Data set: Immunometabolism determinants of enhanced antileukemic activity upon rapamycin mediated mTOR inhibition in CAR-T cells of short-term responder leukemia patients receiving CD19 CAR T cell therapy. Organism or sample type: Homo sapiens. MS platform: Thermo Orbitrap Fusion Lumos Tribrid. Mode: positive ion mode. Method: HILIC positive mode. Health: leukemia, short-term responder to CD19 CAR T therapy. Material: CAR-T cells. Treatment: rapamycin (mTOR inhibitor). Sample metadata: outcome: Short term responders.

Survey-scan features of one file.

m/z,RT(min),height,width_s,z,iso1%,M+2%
81.3947,5.76,1.2e5,17,-,-,-
97.0760,5.77,6.5e5,6,-,-,-
730.5379,5.77,2.6e5,28,1,54,-
792.5531,5.78,1.4e6,18,1,52,-
730.5740,5.78,5.0e5,18,1,48,-
299.0619,5.78,1.2e5,46,-,-,-
139.0501,5.78,1.2e5,14,-,-,-
258.2064,5.79,1.3e5,49,-,-,-
195.1379,5.79,1.2e5,28,-,-,-
610.1844,5.79,1.1e5,22,-,-,-
184.0734,5.80,6.2e5,41,-,-,-
372.1017,5.80,1.6e5,14,-,-,-
430.3892,5.80,1.2e5,5,-,-,-
726.5408,5.81,1.4e6,31,1,43,-
203.1390,5.81,5.0e5,26,-,-,-
248.0590,5.81,1.6e5,52,-,-,-
651.5353,5.81,1.4e5,10,-,-,-
627.5347,5.82,5.8e5,21,1,56,-
512.4154,5.82,1.6e5,7,-,-,-
218.1541,5.82,1.5e5,23,-,-,-
280.1907,5.82,1.3e5,40,-,-,-
194.1176,5.83,1.1e5,5,-,-,-
111.0552,5.84,1.1e6,10,-,-,-
100.0756,5.84,7.6e5,10,-,-,-
791.5409,5.84,2.7e5,13,-,-,-
197.1284,5.84,1.8e5,84,-,-,-
452.3946,5.84,1.5e5,55,-,-,-
701.5609,5.84,1.2e5,7,-,-,-
748.5828,5.85,1.1e6,17,1,51,-
796.5833,5.85,8.5e5,18,-,-,-
585.5241,5.85,1.5e5,11,-,-,-
473.2647,5.85,1.3e5,6,-,-,-
145.0972,5.85,1.3e5,38,-,-,-
85.3947,5.85,1.2e5,17,-,-,-
230.1749,5.85,1.1e5,5,-,-,-
101.1073,5.86,6.5e5,65,-,-,-
180.1020,5.86,1.5e5,88,-,-,-
121.9661,5.87,1.5e6,10,-,-,-
139.1229,5.87,7.9e5,14,-,-,-
122.0812,5.87,1.9e5,57,-,-,-
142.1227,5.87,1.7e5,56,-,-,-
143.1180,5.87,1.3e5,3,-,-,-
98.0600,5.87,1.2e5,8,-,-,-
312.3626,5.87,1.2e5,5,-,-,-
665.4598,5.87,1.1e5,7,-,-,-
795.5719,5.88,5.6e5,25,-,-,-
797.5873,5.88,3.6e5,18,-,-,-
360.3624,5.88,2.0e5,23,-,-,-
168.1131,5.88,1.2e5,6,-,-,-
356.0699,5.88,1.2e5,9,-,-,-
304.1753,5.88,1.1e5,4,-,-,-
178.2883,5.89,2.6e5,11,-,-,-
187.9569,5.89,1.5e5,10,-,-,-
653.5506,5.89,1.2e5,13,-,-,-
780.5515,5.89,1.2e5,15,-,-,-
675.5432,5.90,1.2e5,13,-,-,-
766.5374,5.91,1.2e6,23,-,-,-
81.6201,5.91,1.7e5,21,-,-,-
704.5496,5.91,1.3e5,12,-,-,-
75.0997,5.92,6.6e5,6,-,-,-
146.9832,5.92,2.1e5,2,-,-,-
146.9873,5.92,1.7e5,6,-,-,-
181.0336,5.92,1.2e5,7,-,-,-
253.1911,5.92,1.1e5,31,-,-,-
706.5748,5.93,3.4e5,13,1,46,-
561.5240,5.93,1.9e5,14,-,-,-
794.5679,5.94,1.3e6,25,-,-,-
81.6185,5.94,3.3e5,15,-,-,-
126.1106,5.94,3.1e5,73,-,-,-
429.0889,5.94,1.5e5,39,-,-,-
800.6152,5.94,1.4e5,27,-,-,-
81.7301,5.94,1.2e5,14,-,-,-
834.4939,5.95,1.5e5,13,-,-,-
200.2373,5.95,1.9e5,77,-,-,-
164.0069,5.95,1.4e5,7,-,-,-
200.1281,5.95,1.3e5,32,-,-,-
131.9617,5.95,1.2e5,4,-,-,-
121.9661,5.96,1.4e6,4,-,-,-
700.5274,5.97,3.0e5,16,-,-,-
270.2428,5.97,1.2e5,75,-,-,-
193.0063,5.97,1.2e5,22,-,-,-
157.1335,5.98,1.6e5,16,-,-,-
150.1125,5.98,1.5e5,6,-,-,-
105.0698,5.98,1.4e5,80,-,-,-
354.3368,5.98,1.3e5,18,-,-,-
256.2636,5.98,1.2e5,57,-,-,-
767.5409,5.99,6.5e5,21,-,-,-
194.1176,5.99,1.3e5,50,-,-,-
755.5409,5.99,1.1e5,20,-,-,-
75.0997,6.00,6.6e5,5,-,-,-
764.5221,6.00,5.9e5,16,1,45,-
74.0982,6.00,4.0e5,13,-,-,-
102.1299,6.00,3.1e5,6,-,-,-
100.0756,6.01,6.7e5,5,-,-,-
97.0760,6.01,6.2e5,16,-,-,-
701.5298,6.01,1.4e5,17,-,-,-
230.1751,6.01,1.1e5,9,-,-,-
139.0754,6.02,1.6e5,24,-,-,-
625.5190,6.02,1.5e5,24,-,-,-
181.1700,6.02,1.2e5,14,-,-,-
754.5369,6.03,2.1e5,18,-,-,-
668.4652,6.04,3.8e5,10,-,-,-
570.4580,6.04,1.2e5,11,-,-,-
103.1310,6.05,1.5e6,6,-,-,-
554.1758,6.05,1.7e5,50,-,-,-
121.9661,6.06,1.3e6,7,-,-,-
692.5588,6.06,1.3e6,16,-,-,-
123.9643,6.06,7.6e5,43,-,-,-
274.2742,6.06,3.3e5,41,-,-,-
694.5653,6.06,1.5e5,12,-,-,-
669.4685,6.07,1.5e5,14,-,-,-
139.1229,6.08,7.6e5,5,-,-,-
144.9756,6.08,2.3e5,5,-,-,-
688.5263,6.08,1.6e5,16,-,-,-
152.0706,6.08,1.5e5,44,-,-,-
512.4155,6.08,1.4e5,11,-,-,-
165.9829,6.08,1.4e5,74,-,-,-
90.0549,6.10,5.7e5,16,-,-,-
693.5623,6.10,5.7e5,15,-,-,-
178.2876,6.10,2.3e5,8,-,-,-
209.1536,6.10,1.5e5,76,-,-,-
168.9825,6.11,1.8e5,48,-,-,-
230.2480,6.11,1.6e5,30,-,-,-
704.5212,6.11,1.6e5,27,-,-,-
297.0826,6.11,1.3e5,78,-,-,-
318.1912,6.11,1.2e5,81,-,-,-
102.1307,6.13,3.9e5,10,-,-,-
732.5892,6.13,2.0e5,8,1,50,-
445.1201,6.13,1.4e5,34,-,-,-
284.3313,6.13,1.4e5,8,-,-,-
212.1282,6.13,1.3e5,72,-,-,-
111.0553,6.14,1.3e6,23,-,-,-
740.5223,6.14,8.4e5,18,1,59,-
629.5498,6.14,2.0e5,13,-,-,-
599.5036,6.14,1.3e5,11,-,-,-
203.9955,6.14,1.1e5,9,-,-,-
100.0757,6.15,6.7e5,11,-,-,-
102.1313,6.15,3.7e5,12,-,-,-
674.5117,6.15,2.0e5,24,-,-,-
146.9871,6.15,1.9e5,20,-,-,-
102.1309,6.16,2.9e5,11,-,-,-
630.5536,6.17,1.3e5,11,-,-,-
179.1067,6.18,1.2e5,58,-,-,-
773.5869,6.19,3.3e5,21,-,-,-
397.9631,6.19,1.5e5,68,-,-,-
274.9551,6.19,1.5e5,27,-,-,-
121.9661,6.24,1.2e6,3,-,-,-
147.9836,6.24,9.7e5,13,-,-,-
81.0447,6.24,7.3e5,11,-,-,-
144.9895,6.24,4.2e5,3,-,-,-
118.0321,6.24,2.0e5,30,-,-,-
152.0473,6.26,1.7e5,71,-,-,-
128.0818,6.26,1.4e5,15,-,-,-
139.1229,6.28,7.3e5,6,-,-,-
90.0549,6.28,6.6e5,29,-,-,-
113.0597,6.28,1.2e5,36,-,-,-
664.5274,6.29,7.2e5,15,1,40,-
177.1387,6.29,4.6e5,81,-,-,-
210.1601,6.29,2.6e5,58,-,-,-
430.3893,6.30,1.2e5,20,-,-,-
111.0553,6.31,1.3e6,10,-,-,-
165.1386,6.32,1.9e5,48,-,-,-
230.0039,6.32,1.9e5,6,-,-,-
101.0598,6.32,1.5e5,52,-,-,-
209.1172,6.32,1.5e5,28,-,-,-
238.1915,6.32,1.3e5,48,-,-,-
81.0699,6.32,1.3e5,94,-,-,-
408.2230,6.32,1.2e5,13,-,-,-
138.0662,6.32,1.2e5,18,-,-,-
692.5223,6.33,1.7e5,14,-,-,-
512.4154,6.33,1.2e5,30,-,-,-
742.5375,6.34,6.4e5,21,-,-,-
681.4840,6.34,1.6e5,22,-,-,-
676.5261,6.35,1.4e5,22,-,-,-
123.9643,6.35,7.0e5,15,-,-,-
105.9535,6.35,6.5e5,19,-,-,-
145.9792,6.35,4.0e5,13,-,-,-
144.9886,6.36,3.9e5,11,-,-,-
172.1332,6.36,1.2e5,26,-,-,-
144.9876,6.37,3.7e5,4,-,-,-
153.0911,6.37,1.4e5,79,-,-,-
284.3312,6.37,1.3e5,3,-,-,-
605.5503,6.38,9.3e5,21,1,43,-
81.0447,6.38,8.1e5,7,-,-,-
147.9836,6.38,7.8e5,17,-,-,-
120.0807,6.38,6.6e5,20,-,-,-
603.5349,6.38,5.3e5,22,-,-,-
102.1302,6.38,4.8e5,10,-,-,-
678.5064,6.38,1.6e5,12,-,-,-
705.5579,6.38,1.4e5,12,-,-,-
157.9745,6.38,1.2e5,29,-,-,-
743.5410,6.39,3.4e5,17,-,-,-
394.3527,6.39,1.5e5,3,-,-,-
143.1180,6.39,1.2e5,11,-,-,-
148.0968,6.40,5.8e5,131,-,-,-
148.1120,6.40,1.8e5,40,-,-,-
195.1380,6.40,1.4e5,17,-,-,-
109.0648,6.40,1.3e5,80,-,-,-
563.5392,6.40,1.3e5,13,-,-,-
100.0757,6.41,8.2e5,7,-,-,-
123.0997,6.41,4.5e5,84,-,-,-
254.0179,6.41,2.4e5,19,-,-,-
604.5383,6.42,2.1e5,23,-,-,-
432.2383,6.42,1.2e5,55,-,-,-
183.1016,6.43,1.3e5,72,-,-,-
140.0455,6.43,1.2e5,26,-,-,-
144.9754,6.44,2.0e5,5,-,-,-
704.5526,6.44,1.2e5,3,-,-,-
119.0855,6.45,1.6e5,54,-,-,-
107.0603,6.45,1.5e5,12,-,-,-
193.0063,6.45,1.1e5,45,-,-,-
247.0939,6.46,1.6e5,75,-,-,-
184.1082,6.46,1.1e5,56,-,-,-
139.1230,6.47,7.7e5,11,-,-,-
168.1132,6.47,1.2e5,24,-,-,-
208.9987,6.48,1.7e5,65,-,-,-
111.0552,6.49,1.4e6,5,1,9,-
137.0709,6.50,1.4e5,36,-,-,-
96.0444,6.50,1.3e5,71,-,-,-
203.9955,6.50,1.1e5,16,-,-,-
103.9553,6.51,1.2e6,10,-,-,-
97.0396,6.51,2.4e5,53,-,-,-
72.0808,6.51,1.4e5,10,-,-,-
312.1555,6.51,1.3e5,57,-,-,-
570.4575,6.51,1.2e5,16,-,-,-
81.0447,6.51,7.5e5,6,-,-,-
97.0760,6.51,5.5e5,2,-,-,-
75.0997,6.53,8.2e5,20,-,-,-
113.0457,6.53,3.6e5,54,-,-,-
575.5031,6.53,1.3e5,7,-,-,-
97.0648,6.54,3.6e5,73,-,-,-
144.9892,6.54,3.2e5,6,-,-,-
74.0983,6.54,3.2e5,14,-,-,-
129.1022,6.54,2.8e5,23,-,-,-
117.1022,6.54,1.2e5,26,-,-,-
496.4209,6.54,1.2e5,42,-,-,-
106.0732,6.54,1.2e5,12,-,-,-
244.2273,6.54,1.1e5,9,-,-,-
154.0863,6.54,1.1e5,37,-,-,-
72.0444,6.55,1.2e5,51,-,-,-
392.2282,6.55,1.2e5,51,-,-,-
231.1241,6.56,1.3e5,59,-,-,-
675.5436,6.56,1.1e5,30,-,-,-
716.5220,6.57,3.5e5,27,-,-,-
211.9973,6.57,1.2e5,5,-,-,-
169.9659,6.58,1.4e5,66,-,-,-
719.5410,6.59,9.3e5,22,-,-,-
272.1857,6.59,1.7e5,78,-,-,-
147.0552,6.59,1.6e5,38,-,-,-
102.1347,6.59,1.5e5,7,-,-,-
154.0612,6.59,1.2e5,57,-,-,-
81.0447,6.60,7.2e5,6,-,-,-
380.2278,6.60,1.2e5,6,-,-,-
120.0808,6.61,1.2e6,14,-,-,-
97.0760,6.61,6.0e5,16,-,-,-
647.4587,6.62,6.7e5,78,-,-,-
136.0617,6.63,5.2e5,4,-,-,-
161.0638,6.64,2.2e5,48,-,-,-
111.0553,6.65,1.5e6,10,-,-,-
117.0658,6.65,2.3e5,27,-,-,-
531.4075,6.65,1.6e5,29,-,-,-
293.2225,6.65,1.4e5,27,-,-,-
120.0807,6.66,1.4e6,3,-,-,-
118.1226,6.66,6.7e5,40,-,-,-
139.0502,6.66,1.3e5,27,-,-,-
702.2125,6.66,1.2e5,10,-,-,-
162.0661,6.67,2.1e5,66,-,-,-
334.1861,6.67,1.2e5,31,-,-,-
169.0859,6.68,1.6e5,42,-,-,-
81.0447,6.69,7.0e5,5,-,-,-
577.5187,6.69,4.8e5,21,1,42,-
721.5529,6.69,1.5e5,6,-,-,-
150.0914,6.69,1.1e5,32,-,-,-
373.0979,6.69,1.1e5,11,-,-,-
121.9662,6.70,1.5e6,5,-,-,-
147.9837,6.70,9.2e5,25,-,-,-
214.2529,6.70,1.5e5,104,-,-,-
84.0637,6.70,1.5e5,93,-,-,-
79.0416,6.70,1.3e5,30,-,-,-
704.5222,6.70,1.3e5,18,-,-,-
504.0407,6.70,1.3e5,14,-,-,-
717.5254,6.71,1.6e5,26,-,-,-
88.1120,6.73,3.4e5,20,-,-,-
87.0916,6.73,3.2e5,51,-,-,-
112.0393,6.73,2.9e5,55,-,-,-
211.9932,6.73,2.5e5,67,-,-,-
665.4603,6.74,1.4e5,78,-,-,-
181.0333,6.74,1.2e5,11,-,-,-
111.0553,6.76,1.4e6,5,-,-,-
118.1226,6.76,9.9e5,6,-,-,-
346.1316,6.77,1.9e5,64,-,-,-
131.1179,6.77,1.4e5,28,-,-,-
99.0441,6.77,1.4e5,65,-,-,-
102.1314,6.78,5.8e5,23,-,-,-
250.0253,6.78,4.0e5,71,-,-,-
648.4621,6.79,3.1e5,75,-,-,-
178.1227,6.79,1.5e5,38,-,-,-
136.0618,6.80,5.4e5,27,-,-,-
102.1236,6.80,2.6e5,4,-,-,-
121.9661,6.81,1.3e6,10,-,-,-
103.9553,6.81,1.3e6,28,-,-,-
144.9898,6.81,3.7e5,5,-,-,-
84.0444,6.81,1.3e5,45,-,-,-
217.1047,6.82,2.0e5,60,-,-,-
253.1183,6.82,1.3e5,44,-,-,-
111.0553,6.83,1.5e6,5,-,-,-
141.0659,6.83,2.6e5,29,-,-,-
691.5093,6.83,1.3e5,16,-,-,-
276.1959,6.84,2.8e5,12,-,-,-
75.0934,6.84,1.4e5,20,-,-,-
155.1066,6.84,1.1e5,49,-,-,-
218.2115,6.86,1.4e5,25,-,-,-
293.1749,6.86,1.4e5,13,-,-,-
102.0550,6.87,2.2e5,66,-,-,-
186.9933,6.87,1.9e5,38,-,-,-
690.5061,6.88,2.2e5,20,-,-,-
270.1450,6.88,1.7e5,48,-,-,-
102.0913,6.89,3.6e5,124,-,-,-
212.1646,6.89,1.5e5,68,-,-,-
143.0816,6.89,1.3e5,20,-,-,-
229.0199,6.89,1.2e5,29,-,-,-
736.5422,6.89,1.2e5,36,-,-,-
105.0657,6.90,5.9e5,2,-,-,-
290.1057,6.90,1.4e5,23,-,-,-
254.0244,6.90,1.3e5,63,-,-,-
111.0553,6.91,1.4e6,6,-,-,-
102.1311,6.91,6.4e5,23,-,-,-
99.0917,6.91,1.8e5,21,-,-,-
102.1353,6.91,1.3e5,12,-,-,-
211.1440,6.91,1.2e5,19,-,-,-
247.1667,6.92,1.1e6,27,-,-,-
228.0198,6.92,1.0e6,112,-,-,-
129.1022,6.92,8.9e5,8,-,-,-
139.1230,6.92,8.0e5,26,-,-,-
97.0760,6.92,5.8e5,9,-,-,-
137.1073,6.92,5.2e5,23,-,-,-
121.0841,6.92,2.9e5,21,-,-,-
364.1423,6.92,2.8e5,60,-,-,-
131.1624,6.92,2.1e5,88,-,-,-
248.0591,6.92,1.2e5,8,-,-,-
512.4154,6.92,1.1e5,24,-,-,-
81.0447,6.92,6.7e5,6,-,-,-
113.0458,6.92,3.4e5,24,-,-,-
85.0284,6.92,1.4e5,31,-,-,-
210.1126,6.92,1.1e5,15,-,-,-
123.9643,6.93,5.4e5,13,-,-,-
88.0756,6.93,5.3e5,5,-,-,-
144.9888,6.93,3.8e5,9,-,-,-
262.0857,6.93,2.0e5,38,-,-,-
692.5215,6.93,2.0e5,15,-,-,-
146.9872,6.93,1.6e5,9,-,-,-
110.0601,6.93,1.4e5,15,-,-,-
147.9774,6.93,1.2e5,14,-,-,-
134.0964,6.94,1.6e5,32,-,-,-
144.9881,6.95,4.2e5,9,-,-,-
341.1821,6.95,1.4e5,19,-,-,-
129.1022,6.96,1.0e6,3,-,-,-
705.5854,6.96,5.3e5,32,-,-,-
610.1837,6.96,1.4e5,16,-,-,-
155.1066,6.96,1.2e5,21,-,-,-
128.0706,6.96,1.1e5,61,-,-,-
101.1074,6.97,5.7e5,26,-,-,-
186.1601,6.97,1.6e5,10,-,-,-
123.0553,6.97,1.5e5,27,-,-,-
127.0502,6.97,1.3e5,22,-,-,-
452.3946,6.97,1.2e5,15,-,-,-
178.0711,6.98,9.8e5,61,-,-,-
813.6835,6.98,5.8e5,28,1,45,-
815.6970,6.98,2.5e5,17,-,-,-
104.9923,6.98,2.1e5,28,-,-,-
90.0913,6.98,1.9e5,24,-,-,-
104.1070,6.98,1.6e5,23,-,-,-
205.0036,6.98,1.6e5,49,-,-,-
787.6678,6.98,1.5e5,12,-,-,-
125.0233,6.98,1.2e5,21,-,-,-
166.0723,6.98,1.2e5,13,-,-,-
100.0393,6.98,1.2e5,42,-,-,-
180.1496,6.98,1.1e5,21,-,-,-
88.0505,6.99,1.3e6,6,-,-,-
136.0950,6.99,9.6e5,4,-,-,-
248.1699,6.99,1.5e5,29,-,-,-
152.1070,6.99,1.4e5,73,-,-,-
130.1056,6.99,1.3e5,5,-,-,-
75.0999,7.00,6.4e5,5,-,-,-
86.0964,7.00,5.4e5,6,-,-,-
196.1445,7.00,3.4e5,38,-,-,-
114.0662,7.00,2.7e5,19,-,-,-
211.0124,7.00,1.2e5,22,-,-,-
430.3890,7.00,1.1e5,42,-,-,-
121.9661,7.01,1.2e6,2,-,-,-
73.0760,7.01,5.8e5,12,-,-,-
127.0866,7.01,5.3e5,14,-,-,-
144.9850,7.01,3.2e5,6,-,-,-
706.5913,7.01,2.0e5,26,-,-,-
197.1648,7.01,1.7e5,11,-,-,-
163.1230,7.01,1.6e5,27,-,-,-
242.2844,7.01,1.5e5,77,-,-,-
182.1652,7.02,3.6e5,25,-,-,-
546.4881,7.02,1.9e5,8,-,-,-
88.0756,7.03,9.7e5,5,-,-,-
